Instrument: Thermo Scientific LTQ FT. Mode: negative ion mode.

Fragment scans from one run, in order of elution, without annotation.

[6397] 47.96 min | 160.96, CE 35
73.07 1.8
85.81 2.0
101.04 2.6
116.00 2.8
116.91 11.0
124.85 59.9
129.93 2.2
131.19 4.9
142.14 2.4
143.15 3.0
160.94 100.0

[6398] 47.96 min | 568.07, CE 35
206.99 17.8
219.06 2.4
304.07 14.2
347.75 100.0
348.89 7.6
430.48 2.2
484.59 2.8
498.17 3.5
498.81 2.2
500.76 7.9
508.66 2.5
520.37 3.4
521.23 2.0
521.94 8.2
522.84 5.5

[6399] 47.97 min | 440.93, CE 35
160.90 9.3
162.31 2.6
163.01 7.5
218.88 100.0
219.87 13.6
220.83 91.1
221.92 5.6
286.91 12.9
287.91 3.3
288.84 10.2
356.69 3.8
371.95 6.3
372.77 20.9
373.82 3.2
393.93 5.0
394.84 6.6
395.78 3.6
396.70 6.3
397.73 6.0
409.75 2.5

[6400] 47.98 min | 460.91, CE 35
160.98 3.1
218.93 7.4
392.87 2.2
402.77 100.0
403.81 15.1
413.50 4.8
414.17 3.1
414.90 5.1
415.81 5.1
416.75 2.7

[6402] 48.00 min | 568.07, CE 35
206.98 21.8
218.90 4.1
303.92 14.9
347.84 100.0
348.88 2.8
430.88 2.0
498.52 3.4
499.89 3.1
500.80 6.7
508.67 3.1
510.77 2.7
520.68 4.7
521.76 3.7
522.70 3.2
524.42 5.6

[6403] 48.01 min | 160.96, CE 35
89.06 3.0
89.88 5.2
100.97 2.0
124.97 47.3
125.74 5.1
143.04 7.0
160.89 100.0

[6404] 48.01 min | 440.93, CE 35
160.96 9.1
162.91 10.4
218.97 100.0
219.94 20.6
221.00 78.6
222.01 3.0
286.85 13.0
288.70 12.7
305.07 3.5
356.82 2.4
371.56 9.7
372.85 26.0
373.90 4.0
380.95 3.0
382.75 2.5
394.93 9.2
395.85 4.5
396.59 5.1

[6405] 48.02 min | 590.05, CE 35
206.97 57.3
208.09 12.9
248.01 3.7
278.90 6.3
304.11 82.7
305.16 18.1
347.06 3.8
348.94 5.0
354.12 2.8
370.05 8.8
395.08 2.7
412.88 2.5
448.85 92.3
449.88 13.5
454.79 4.9
462.84 5.5
464.81 2.8
492.15 3.1
496.73 7.4
507.36 2.3
508.19 2.8
520.91 7.2
522.83 100.0
529.98 3.1
530.95 6.2
531.97 71.7
532.80 21.3
536.18 2.4
542.09 5.6
542.79 19.5
544.19 11.4
544.95 5.7
546.04 5.9
558.85 8.3
570.02 2.3
571.98 2.4

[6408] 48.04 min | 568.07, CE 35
206.99 19.7
218.74 6.2
304.03 21.7
325.01 2.1
347.75 100.0
348.78 6.6
432.64 2.5
484.76 2.7
500.10 5.7
500.80 8.7
508.96 3.4
520.36 3.0
521.58 2.7
522.52 4.7
549.18 2.9

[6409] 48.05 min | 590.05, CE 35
207.04 45.4
208.15 3.1
220.97 2.5
257.97 2.1
304.09 57.8
305.12 8.2
344.86 3.3
348.64 3.0
370.04 5.8
446.59 2.1
448.77 100.0
449.97 16.0
452.73 7.8
462.85 4.4
464.64 2.8
477.96 3.0
496.72 7.8
516.16 2.3
519.90 2.4
520.79 3.8
521.79 11.6
522.81 91.2
523.90 2.8
526.03 2.1
531.85 66.1
532.89 10.8
534.08 2.1
541.26 3.5
542.07 8.2
542.89 11.7
544.16 10.9
545.17 5.7
545.90 5.0
547.02 3.1
571.76 3.4

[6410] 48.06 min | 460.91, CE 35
160.88 4.0
218.82 10.3
392.87 4.7
402.80 100.0
403.91 13.0
413.74 4.7
414.67 7.5
415.90 8.6

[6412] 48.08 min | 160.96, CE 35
72.86 4.4
87.05 5.3
88.96 3.1
101.02 2.8
112.99 14.7
114.92 8.7
115.83 6.7
117.18 6.0
124.97 52.8
127.05 2.3
130.81 7.2
131.96 3.1
160.95 100.0

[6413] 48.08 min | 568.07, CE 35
206.99 20.5
218.81 2.9
304.00 13.7
347.81 100.0
348.91 5.6
431.70 2.3
498.69 2.6
500.07 4.0
500.95 9.5
508.49 2.6
520.82 2.3
521.77 4.4
523.96 2.1

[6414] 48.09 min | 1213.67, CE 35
460.63 10.3
461.47 12.4
487.21 9.6
598.81 14.8
668.27 35.0
670.02 48.5
711.86 27.8
786.99 10.3
825.13 9.3
830.46 20.6
843.13 20.7
862.27 14.8
863.10 15.5
882.22 13.5
888.87 13.7
923.40 15.2
954.20 47.8
1006.50 34.1
1053.32 22.9
1075.50 19.0
1077.94 11.7
1087.28 9.5
1091.15 11.4
1094.15 12.4
1107.55 11.4
1109.31 11.4
1118.33 20.8
1120.93 30.9
1131.35 37.7
1149.66 9.3
1154.34 19.9
1166.37 100.0
1167.24 48.5
1169.41 34.7
1173.62 47.1
1190.77 20.7

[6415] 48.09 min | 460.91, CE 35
160.86 3.8
206.87 2.7
218.90 11.1
392.93 4.1
402.79 100.0
403.87 17.2
413.81 7.5
414.76 6.2
415.67 6.2

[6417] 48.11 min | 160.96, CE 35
84.49 2.8
86.98 3.2
88.78 4.6
92.85 4.9
99.05 4.5
103.13 5.3
117.23 3.3
124.96 99.3
125.93 9.8
126.97 7.6
131.11 13.5
133.95 8.9
160.95 100.0

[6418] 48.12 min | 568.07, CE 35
207.13 20.3
218.82 2.1
304.13 13.6
347.90 100.0
348.85 4.6
385.59 2.4
432.37 2.6
499.91 2.4
500.70 7.7
508.82 4.4
509.78 2.1
521.36 5.1
524.81 3.1

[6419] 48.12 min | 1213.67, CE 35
460.80 26.8
526.45 56.6
660.56 28.9
668.26 52.9
669.00 27.3
729.64 34.1
752.33 18.7
849.13 38.7
929.85 19.7
940.16 19.3
971.89 18.6
993.73 24.4
997.82 45.9
1007.24 37.0
1019.84 22.8
1042.72 19.5
1043.52 22.1
1050.23 17.8
1055.04 43.5
1074.27 27.6
1075.86 42.4
1081.36 42.9
1081.96 49.8
1082.67 29.0
1141.71 57.8
1143.57 25.6
1154.02 42.2
1162.04 30.9
1165.49 100.0
1169.41 31.1
1170.38 19.5
1171.54 73.5
1176.16 41.9
1180.33 93.5
1181.09 17.7
1181.74 29.2

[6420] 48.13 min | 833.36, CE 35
340.86 2.1
589.88 16.2
592.04 4.2
599.34 100.0
600.39 29.4
652.17 2.0
685.93 3.6
696.81 2.3
697.81 2.0
764.49 2.7
771.27 3.5
786.98 5.9
787.75 2.5
799.14 13.0
800.24 3.0
801.07 3.0
802.14 2.9
814.18 2.0
815.21 2.7

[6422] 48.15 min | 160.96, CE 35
70.97 2.7
73.10 2.8
82.82 1.3
100.85 8.9
112.82 5.5
117.13 1.5
124.98 40.4
125.96 5.9
131.09 7.3
133.10 2.4
160.97 100.0

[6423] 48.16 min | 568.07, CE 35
206.93 17.3
219.03 3.2
304.13 17.9
324.83 2.1
347.74 100.0
348.89 3.0
434.82 2.3
498.58 3.4
499.69 2.6
500.72 6.9
508.62 2.5
520.32 3.5
520.97 2.2
521.72 8.2
522.58 2.6
525.04 2.2

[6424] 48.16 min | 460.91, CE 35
160.90 3.5
218.85 10.9
303.93 2.0
392.86 3.1
402.83 100.0
403.92 16.6
414.04 8.2
414.76 2.6
415.87 5.8
417.04 2.5

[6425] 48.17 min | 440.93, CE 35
160.94 16.9
163.05 10.3
218.78 100.0
219.94 17.6
220.88 90.0
221.84 5.0
286.80 17.0
288.84 5.8
289.94 2.3
303.86 2.3
305.96 3.0
370.95 2.7
371.64 3.7
372.88 24.7
381.06 2.5
393.81 3.0
394.83 9.2
396.36 7.9
397.67 2.7
398.84 2.9
402.07 3.1
420.99 3.1
421.95 3.9

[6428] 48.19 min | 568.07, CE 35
207.03 20.4
218.96 6.0
304.12 9.5
322.98 4.1
347.82 100.0
348.76 4.7
432.67 3.1
498.60 2.4
499.61 7.5
500.82 13.6
507.32 2.0
508.81 4.4
520.52 2.2
521.54 7.9
522.70 2.6
524.52 4.1

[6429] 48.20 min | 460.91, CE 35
160.93 3.7
218.99 9.1
304.11 2.0
392.77 4.6
402.76 100.0
403.76 15.2
413.80 4.7
414.67 5.2
415.68 4.8
416.71 2.8

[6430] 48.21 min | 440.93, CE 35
161.01 8.7
161.91 2.8
163.00 9.8
218.84 100.0
219.90 14.7
220.88 83.3
221.98 6.9
286.79 15.0
287.88 2.5
288.88 9.8
304.88 2.1
371.84 3.9
372.83 14.2
373.96 3.5
384.86 2.2
393.70 4.4
394.78 11.7
395.86 5.0
396.69 8.6
402.05 3.4
422.50 2.1

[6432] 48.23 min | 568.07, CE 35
207.02 21.8
218.90 2.5
304.06 15.1
322.88 2.3
347.78 100.0
348.85 4.3
484.29 3.3
498.79 4.5
499.86 2.9
500.84 10.4
521.84 3.9
522.68 2.1
550.88 3.1

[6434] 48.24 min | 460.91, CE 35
160.98 4.4
207.07 2.1
218.84 9.4
392.91 4.3
402.75 100.0
403.82 11.0
413.90 7.0
414.86 4.7
415.86 2.9
416.75 3.5

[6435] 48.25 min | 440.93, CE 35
161.06 14.0
162.92 6.9
218.83 100.0
220.09 26.2
220.87 81.2
286.91 19.8
289.02 6.5
304.50 3.8
305.90 2.7
356.19 2.4
371.42 6.0
372.25 4.3
372.94 13.9
373.88 5.8
384.79 2.2
394.75 4.2
395.70 3.6
396.69 10.1
397.76 2.6
398.96 2.4
422.83 2.5

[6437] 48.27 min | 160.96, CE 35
88.99 5.3
92.74 4.5
97.23 10.6
102.89 5.2
113.30 10.8
124.85 58.5
126.17 2.7
132.95 4.3
142.91 5.0
160.88 100.0

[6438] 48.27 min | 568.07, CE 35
206.92 20.0
304.04 20.1
324.72 4.0
347.77 100.0
348.85 6.8
432.87 3.2
463.13 2.1
498.63 4.5
500.76 14.9
508.95 5.0
510.78 4.3
520.76 6.4
521.61 5.1
522.89 4.0
524.15 3.2
525.17 3.0
548.51 2.1

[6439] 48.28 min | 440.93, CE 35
160.93 13.1
162.90 11.3
218.91 100.0
219.84 15.9
220.80 81.3
221.97 3.6
286.88 12.7
288.79 13.1
304.89 4.1
306.13 2.1
355.95 2.1
356.83 3.4
370.98 3.2
372.04 5.7
372.76 23.2
373.79 7.2
393.08 2.4
394.83 7.0
395.98 5.5
396.64 6.1
397.55 3.4

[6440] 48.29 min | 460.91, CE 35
161.01 5.5
218.93 11.0
304.13 3.0
392.90 5.4
402.77 100.0
403.81 15.5
414.03 4.5
414.85 2.1
415.88 5.6
416.62 3.9

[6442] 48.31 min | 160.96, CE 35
84.24 3.0
85.03 2.3
114.87 1.8
115.85 3.3
116.84 3.0
118.26 10.3
124.88 54.8
130.77 4.0
134.12 6.3
161.01 100.0

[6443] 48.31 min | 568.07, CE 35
207.06 13.8
218.94 2.8
304.15 12.2
347.84 100.0
348.85 4.6
498.61 2.9
499.88 2.0
500.67 11.5
508.75 2.6
520.75 3.0
521.76 6.5
522.84 3.1
525.05 3.5

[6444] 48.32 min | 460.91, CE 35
161.05 4.3
218.77 10.6
392.88 2.7
402.80 100.0
403.82 18.7
414.37 6.9
415.83 7.8
416.66 2.7

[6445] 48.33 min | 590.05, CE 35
207.14 80.1
207.97 7.4
218.73 4.4
278.00 2.5
286.34 3.5
291.44 3.0
304.03 100.0
305.16 15.5
345.76 2.4
348.84 3.5
371.10 5.1
381.32 2.4
382.39 2.5
390.57 3.0
413.28 4.3
448.85 81.7
449.92 16.5
462.69 9.6
463.91 3.9
481.25 2.5
484.48 2.8
498.19 2.9
520.74 8.1
522.19 8.1
522.94 99.8
531.96 63.0
532.97 16.3
541.91 5.0
542.92 10.7
544.01 7.5
544.74 6.7
545.67 2.5
547.17 6.9
557.92 4.8
560.88 2.7
572.25 9.4

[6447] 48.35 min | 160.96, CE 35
84.81 1.7
88.92 5.8
99.09 5.8
101.02 3.4
112.96 2.9
114.91 3.9
115.87 1.9
116.85 1.7
118.06 2.6
124.97 35.2
126.09 5.3
131.01 1.4
131.93 3.5
143.10 1.9
160.88 100.0

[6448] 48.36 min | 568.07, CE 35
207.03 18.0
218.89 5.4
304.01 17.0
324.83 3.8
347.25 5.9
347.97 100.0
348.99 2.6
498.73 3.4
499.92 3.0
500.76 10.4
508.82 3.2
510.49 2.7
520.61 4.8
521.66 6.5
522.88 3.9
525.01 8.6

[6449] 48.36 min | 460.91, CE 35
160.85 4.1
218.97 9.3
393.03 3.5
402.81 100.0
403.93 14.6
413.75 5.3
414.64 7.0
415.91 5.9
